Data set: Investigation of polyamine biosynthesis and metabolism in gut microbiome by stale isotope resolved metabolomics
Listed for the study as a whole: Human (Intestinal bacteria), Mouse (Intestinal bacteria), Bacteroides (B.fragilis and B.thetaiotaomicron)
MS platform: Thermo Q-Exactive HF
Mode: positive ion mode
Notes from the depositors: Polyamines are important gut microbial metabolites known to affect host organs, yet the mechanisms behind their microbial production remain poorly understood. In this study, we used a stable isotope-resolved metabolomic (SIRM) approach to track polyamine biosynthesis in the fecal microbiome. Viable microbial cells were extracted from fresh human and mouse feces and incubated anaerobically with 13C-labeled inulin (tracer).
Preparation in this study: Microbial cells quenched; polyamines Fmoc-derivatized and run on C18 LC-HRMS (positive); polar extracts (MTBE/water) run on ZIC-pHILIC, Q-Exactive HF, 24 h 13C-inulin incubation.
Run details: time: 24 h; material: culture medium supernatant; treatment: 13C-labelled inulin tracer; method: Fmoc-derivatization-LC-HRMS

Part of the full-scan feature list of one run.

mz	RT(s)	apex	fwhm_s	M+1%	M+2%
204.138	624	1.4e6	6	16	-
102.128	625	2.0e6	3	-	-
88.113	625	2.0e6	4	-	-
89.060	625	1.9e6	2	-	-
130.199	625	8.5e5	4	-	-
101.096	626	1.0e6	13	-	-
91.039	626	1.1e6	6	-	-
80.050	626	1.5e6	3	-	-
89.060	627	1.8e6	2	-	-
102.128	627	2.2e6	4	-	-
235.169	629	5.8e5	8	-	-
89.060	629	1.9e6	2	-	-
102.092	629	5.9e5	17	7	-
130.199	630	8.5e5	4	-	-
130.118	630	7.9e5	2	-	-
89.060	631	1.8e6	2	-	-
91.039	631	1.1e6	7	-	-
130.120	631	8.5e5	2	-	-
130.154	631	2.5e6	12	-	-
81.070	631	1.4e6	4	-	-
101.096	631	1.1e6	6	-	-
102.128	632	2.1e6	3	-	-
89.060	633	1.5e6	1	-	-
118.065	633	8.8e5	23	-	-
102.128	634	2.1e6	2	-	-
99.513	634	7.0e5	6	-	-
88.113	635	2.1e6	9	-	-
89.060	636	1.6e6	4	-	-
102.128	636	2.2e6	3	-	-
80.050	637	1.6e6	6	-	-
131.156	637	1.2e6	2	-	-
136.021	637	1.2e6	4	-	-
89.060	638	1.7e6	4	-	-
104.050	638	1.5e6	2	10	-
81.070	638	1.4e6	5	-	-
91.039	638	1.1e6	4	-	-
79.055	638	1.0e6	13	-	-
130.199	638	9.8e5	3	11	-
114.092	638	2.5e6	13	-	-
101.096	638	9.3e5	8	-	-
130.118	638	8.3e5	1	-	-
130.120	639	9.3e5	4	-	-
130.200	639	8.0e5	2	-	-
80.050	640	1.5e6	2	-	-
130.198	640	8.7e5	2	-	-
131.156	641	1.1e6	3	-	-
130.119	641	7.6e5	2	-	-
80.050	642	1.5e6	2	-	-
91.039	642	8.8e5	5	-	-
101.060	643	2.8e6	4	-	-
89.060	643	1.4e6	2	-	-
99.513	643	8.3e5	16	-	-
80.050	644	1.6e6	2	-	-
101.060	644	3.1e6	5	-	-
130.198	644	7.3e5	2	-	-
130.120	645	9.1e5	6	-	-
80.050	646	1.3e6	2	-	-
81.070	646	1.2e6	7	-	-
131.157	646	1.1e6	2	-	-
136.021	647	1.2e6	5	-	-
80.050	647	1.6e6	3	-	-
102.128	648	2.4e6	4	-	-
104.050	648	1.0e6	6	-	-
79.055	648	8.1e5	39	-	-
89.060	648	1.5e6	5	-	-
81.070	648	1.2e6	2	-	-
277.179	648	1.0e6	5	20	-
91.039	648	8.8e5	3	-	-
114.092	648	2.2e6	3	-	-
88.113	648	2.2e6	7	-	-
91.039	649	8.9e5	15	-	-
81.070	649	1.1e6	1	-	-
312.253	649	5.1e5	7	28	-
101.060	650	2.7e6	2	-	-
89.060	650	1.4e6	3	-	-
131.156	651	1.2e6	1	-	-
136.021	651	1.2e6	13	-	-
197.117	652	6.4e5	6	-	-
81.070	652	1.2e6	7	-	-
114.092	654	2.2e6	7	-	-
89.060	654	1.3e6	1	-	-
104.050	654	1.2e6	4	-	-
102.128	655	2.5e6	6	-	-
88.113	655	2.2e6	9	-	-
89.060	655	1.5e6	11	8	-
80.050	655	1.5e6	5	-	-
130.198	656	8.9e5	2	12	-
131.156	656	1.2e6	2	-	-
114.092	657	2.1e6	6	-	-
465.274	658	5.4e5	5	31	-
131.156	658	1.3e6	3	-	-
124.087	659	8.9e5	73	-	-
99.513	659	7.9e5	20	-	-
100.076	660	5.7e5	45	-	-
88.113	660	2.2e6	5	-	-
131.156	660	1.1e6	1	-	-
259.190	661	1.3e6	8	-	-
102.128	661	2.5e6	1	-	-
131.156	661	1.3e6	5	-	-
81.070	661	1.0e6	5	-	-
130.198	661	8.4e5	2	-	-
81.070	662	9.1e5	2	-	-
114.091	663	2.2e6	5	-	-
88.113	663	2.3e6	4	-	-
80.050	663	1.6e6	4	-	-
177.164	664	1.1e6	7	15	-
102.128	666	2.4e6	4	-	-
102.128	667	2.3e6	2	-	-
101.096	667	6.9e5	39	-	-
101.060	668	2.4e6	5	-	-
91.039	668	7.7e5	33	-	-
101.060	669	2.0e6	1	-	-
89.060	669	1.4e6	38	-	-
130.118	669	1.0e6	4	-	-
81.070	669	9.5e5	32	-	-
223.096	670	6.0e5	7	18	-
121.028	670	1.0e6	2	-	-
273.184	671	7.2e5	6	25	-
136.021	671	1.1e6	52	-	-
130.120	672	1.0e6	2	-	-
130.200	672	8.8e5	1	-	-
121.028	672	2.3e6	5	-	-
303.180	672	7.2e5	8	10	-
102.128	673	2.5e6	8	-	-
130.198	673	9.9e5	2	-	-
324.216	673	6.3e5	11	-	-
130.118	673	7.9e5	2	-	-
281.165	674	9.1e5	8	-	-
88.113	675	2.5e6	11	-	-
317.114	675	9.7e5	7	-	-
149.018	675	7.3e5	2	-	-
102.128	678	2.5e6	2	-	-
88.113	679	2.2e6	2	-	-
131.157	679	1.2e6	2	-	-
114.092	680	1.7e6	3	-	-
131.156	680	1.3e6	2	-	-
88.113	681	2.3e6	2	-	-
99.513	681	5.9e5	12	-	-
101.060	682	1.5e6	1	-	-
102.128	682	2.4e6	5	-	-
80.050	683	1.5e6	3	-	-
131.156	684	1.3e6	4	-	-
101.060	684	2.0e6	8	-	-
99.081	685	2.4e6	1	-	-
102.128	685	2.5e6	3	-	-
114.092	686	1.8e6	6	-	-
131.156	686	1.3e6	4	-	-
88.113	686	2.3e6	4	-	-
114.092	687	1.7e6	9	-	-
100.076	687	5.6e5	118	-	-
102.128	688	2.7e6	2	-	-
99.081	688	2.5e6	6	-	-
130.118	688	8.8e5	2	-	-
130.120	689	1.0e6	3	-	-
131.156	689	1.2e6	2	-	-
99.513	689	5.2e5	23	-	-
88.113	690	2.3e6	3	-	-
104.050	690	6.1e5	5	-	-
79.055	690	5.2e5	9	-	-
99.081	692	2.3e6	3	-	-
131.156	692	1.3e6	5	-	-
102.128	693	2.6e6	3	-	-
88.113	693	2.3e6	5	-	-
101.060	693	1.6e6	4	8	-
130.119	695	1.1e6	2	-	-
114.091	696	1.5e6	2	-	-
130.120	696	8.6e5	2	-	-
130.199	697	1.0e6	3	-	-
130.154	697	3.0e6	7	-	-
99.081	697	1.9e6	7	-	-
101.060	698	1.6e6	4	-	-
130.118	698	9.2e5	2	-	-
81.070	698	6.9e5	22	-	-
114.091	699	1.5e6	2	-	-
131.156	700	1.4e6	4	-	-
88.113	701	2.5e6	10	-	-
80.050	701	1.5e6	13	10	-
101.060	701	1.4e6	12	-	-
80.050	703	1.3e6	1	-	-
102.128	704	2.8e6	4	-	-
99.081	704	1.7e6	7	-	-
80.050	704	1.5e6	3	-	-
130.119	707	1.1e6	2	-	-
130.154	708	3.1e6	6	-	-
102.128	709	2.8e6	7	-	-
131.156	709	1.3e6	5	-	-
107.049	709	2.4e6	14	-	-
88.113	712	2.6e6	9	-	-
131.156	713	1.5e6	3	-	-
88.113	714	2.5e6	4	-	-
114.092	714	1.4e6	2	-	-
80.050	714	1.5e6	8	8	-
130.199	714	1.1e6	3	10	-
114.092	715	1.5e6	2	-	-
130.119	715	1.2e6	2	-	-
101.060	716	1.1e6	10	-	-
114.092	718	1.3e6	3	-	-
88.113	719	2.4e6	3	-	-
102.128	720	2.9e6	4	-	-
88.113	720	2.7e6	4	-	-
80.050	720	1.4e6	10	-	-
102.128	721	2.7e6	3	-	-
130.198	722	1.2e6	2	-	-
130.118	722	9.3e5	2	-	-
107.049	722	2.1e6	6	-	-
88.113	723	2.4e6	4	-	-
107.049	727	1.7e6	1	-	-
107.049	728	1.8e6	3	-	-
80.050	728	1.5e6	5	-	-
114.092	729	1.2e6	6	-	-
101.060	729	8.6e5	37	-	-
102.128	731	3.0e6	8	-	-
88.113	732	2.8e6	9	-	-
576.498	732	6.3e5	64	-	-
99.081	733	1.2e6	6	-	-
102.128	736	3.0e6	1	-	-
107.049	736	1.5e6	10	-	-
99.081	736	1.2e6	41	-	-
130.199	736	1.1e6	6	-	-
114.092	736	1.2e6	4	-	-
130.119	736	1.1e6	2	-	-
88.113	737	2.7e6	5	-	-
102.128	739	2.8e6	2	-	-
114.092	739	1.3e6	2	-	-
275.258	739	8.9e5	9	-	-
319.284	739	5.4e5	8	21	-
131.156	739	1.6e6	4	-	-
102.128	742	2.9e6	3	-	-
131.156	742	1.4e6	4	-	-
130.120	743	1.2e6	3	-	-
130.199	744	1.2e6	3	-	-
297.082	744	5.2e5	10	-	-
88.113	745	2.4e6	2	-	-
130.119	745	1.1e6	2	-	-
102.128	749	3.0e6	10	-	-
131.156	749	1.5e6	5	-	-
101.071	749	6.1e5	68	-	-
88.113	750	2.7e6	4	-	-
107.049	750	1.5e6	8	-	-
80.050	750	1.5e6	8	-	-
131.156	750	1.5e6	7	-	-
114.092	753	1.2e6	14	-	-
130.121	755	7.7e5	2	-	-
88.113	756	2.7e6	4	-	-
107.049	761	1.3e6	17	-	-
131.157	761	1.3e6	2	-	-
102.128	763	2.9e6	2	-	-
114.092	764	1.2e6	8	-	-
130.199	764	1.2e6	6	-	-
88.113	766	2.8e6	5	-	-
102.128	767	3.0e6	2	-	-
130.119	768	1.3e6	4	-	-
88.113	769	2.6e6	3	-	-
438.379	771	6.9e5	13	28	-
482.404	771	5.1e5	11	-	-
114.092	772	1.1e6	3	-	-
80.050	772	1.4e6	6	-	-
130.120	773	1.2e6	2	11	-
131.156	775	1.5e6	4	-	-
130.199	775	1.2e6	5	-	-
114.092	776	1.1e6	12	-	-
88.113	777	2.8e6	9	-	-
131.156	779	1.6e6	2	-	-
131.156	781	1.4e6	3	-	-
131.156	782	1.5e6	5	-	-
80.050	782	1.4e6	10	-	-
130.119	784	1.1e6	2	9	-
102.128	784	3.0e6	2	-	-
88.113	785	2.5e6	3	-	-
130.120	788	1.1e6	2	10	-
131.156	789	1.6e6	2	-	-
130.154	789	3.0e6	3	-	-
130.168	790	7.3e5	5	-	-
88.113	791	3.0e6	1	-	-
131.156	791	1.8e6	3	-	-
88.113	794	3.0e6	7	-	-
130.120	794	8.7e5	3	-	-
80.050	794	1.3e6	9	-	-
114.092	794	1.2e6	10	-	-
130.119	795	1.2e6	3	-	-
80.050	797	1.4e6	4	-	-
114.092	797	1.1e6	2	-	-
131.156	797	1.6e6	9	-	-
130.119	798	1.1e6	2	-	-
114.092	799	1.1e6	5	-	-
130.199	799	1.2e6	9	-	-
130.118	799	6.0e5	2	-	-
107.049	800	1.1e6	43	-	-
80.050	802	1.3e6	3	11	-
80.050	803	1.4e6	3	-	-
101.071	805	6.6e5	67	-	-
100.076	807	5.2e5	19	-	-
88.113	807	2.8e6	11	-	-
130.120	808	1.1e6	4	-	-
99.081	809	7.8e5	17	-	-
131.156	811	1.4e6	5	-	-
130.168	811	6.9e5	5	-	-
131.156	813	1.6e6	1	-	-
88.113	813	2.8e6	7	-	-
131.156	813	1.4e6	2	-	-
114.092	813	1.1e6	2	-	-
80.050	816	1.5e6	5	-	-
130.119	816	1.2e6	3	-	-
131.156	818	1.5e6	4	-	-
88.113	820	2.8e6	4	-	-
130.166	820	1.7e6	2	-	-
99.081	820	7.1e5	116	-	-
114.092	822	1.1e6	8	-	-
130.199	822	1.1e6	8	-	-
130.118	823	1.2e6	2	-	-
131.156	823	1.6e6	6	-	-
130.198	823	8.9e5	2	-	-
88.113	824	2.9e6	4	-	-
114.092	824	1.2e6	5	-	-
333.300	827	5.3e5	12	-	-
88.113	828	2.8e6	3	-	-
114.092	829	1.0e6	2	-	-
80.050	830	1.2e6	3	-	-
391.284	830	1.2e6	20	29	-
107.049	830	9.4e5	14	-	-
100.076	831	6.0e5	63	-	-
88.113	832	2.8e6	5	-	-
131.156	832	1.6e6	3	-	-
80.050	832	1.3e6	4	-	-
101.071	833	7.5e5	31	-	-
131.156	834	1.3e6	2	-	-
130.120	835	1.2e6	2	11	-
114.092	835	1.1e6	7	-	-
130.200	835	1.1e6	2	-	-
130.118	836	1.2e6	1	-	-
80.050	836	1.2e6	4	-	-
107.049	836	9.7e5	30	-	-
371.101	836	6.3e5	12	-	-
88.113	837	2.7e6	2	-	-
88.113	838	2.9e6	5	-	-
130.199	842	1.2e6	7	-	-
114.092	842	9.7e5	4	-	-
80.050	842	1.4e6	8	-	-
130.118	842	1.1e6	4	-	-
130.198	842	1.0e6	5	-	-
131.156	843	1.4e6	1	-	-
131.157	844	1.2e6	2	-	-
80.050	847	1.3e6	1	-	-
114.092	847	9.2e5	5	-	-
88.113	848	2.8e6	8	-	-
131.156	850	1.6e6	7	-	-
114.092	852	1.1e6	6	-	-
80.050	854	1.4e6	9	-	-
114.092	855	1.0e6	5	-	-
131.156	855	1.5e6	6	-	-
102.128	856	3.0e6	1	-	-
130.120	857	1.2e6	3	-	-
88.113	857	2.8e6	5	-	-
338.341	859	2.1e6	21	-	-
114.092	860	1.1e6	6	-	-
130.200	862	1.1e6	3	-	-
131.157	863	1.3e6	2	-	-
131.156	866	1.6e6	3	-	-
80.050	866	1.5e6	5	-	-
114.092	867	1.2e6	4	-	-
131.156	868	1.5e6	3	-	-
130.200	869	1.1e6	2	-	-
130.120	871	1.3e6	4	-	-
131.156	873	1.6e6	4	-	-
80.050	873	1.4e6	4	-	-
128.143	873	7.9e5	311	15	59
131.156	875	1.6e6	3	-	-
130.120	875	1.1e6	3	-	-
131.156	877	1.7e6	4	-	-
80.050	878	1.3e6	7	-	-
114.092	878	1.1e6	9	-	-
88.113	878	2.9e6	5	-	-
88.113	879	2.6e6	2	-	-
114.092	880	1.0e6	1	-	-
130.198	880	1.0e6	1	-	-
114.092	883	9.9e5	4	-	-
88.113	883	3.0e6	4	-	-
130.120	883	1.2e6	3	-	-
130.154	885	3.0e6	6	-	-
131.156	886	1.6e6	4	-	-
88.113	886	3.0e6	6	-	-
80.050	887	1.3e6	6	-	-
130.199	890	1.1e6	2	-	-
130.118	890	8.3e5	2	-	-
114.092	890	1.1e6	10	-	-
130.170	890	5.9e5	6	-	-
130.118	892	1.0e6	1	-	-
130.199	893	1.2e6	3	-	-
131.156	894	1.7e6	5	-	-
130.119	894	1.2e6	4	-	-
130.197	894	6.3e5	2	-	-
386.349	897	2.0e6	22	-	-
130.199	898	1.2e6	6	-	-
131.156	898	1.6e6	2	-	-
80.050	900	1.4e6	19	-	-
131.156	901	1.5e6	3	-	-
130.120	902	1.1e6	2	-	-
88.113	904	3.1e6	3	-	-
131.156	904	1.7e6	10	-	-
114.092	904	1.2e6	10	-	-
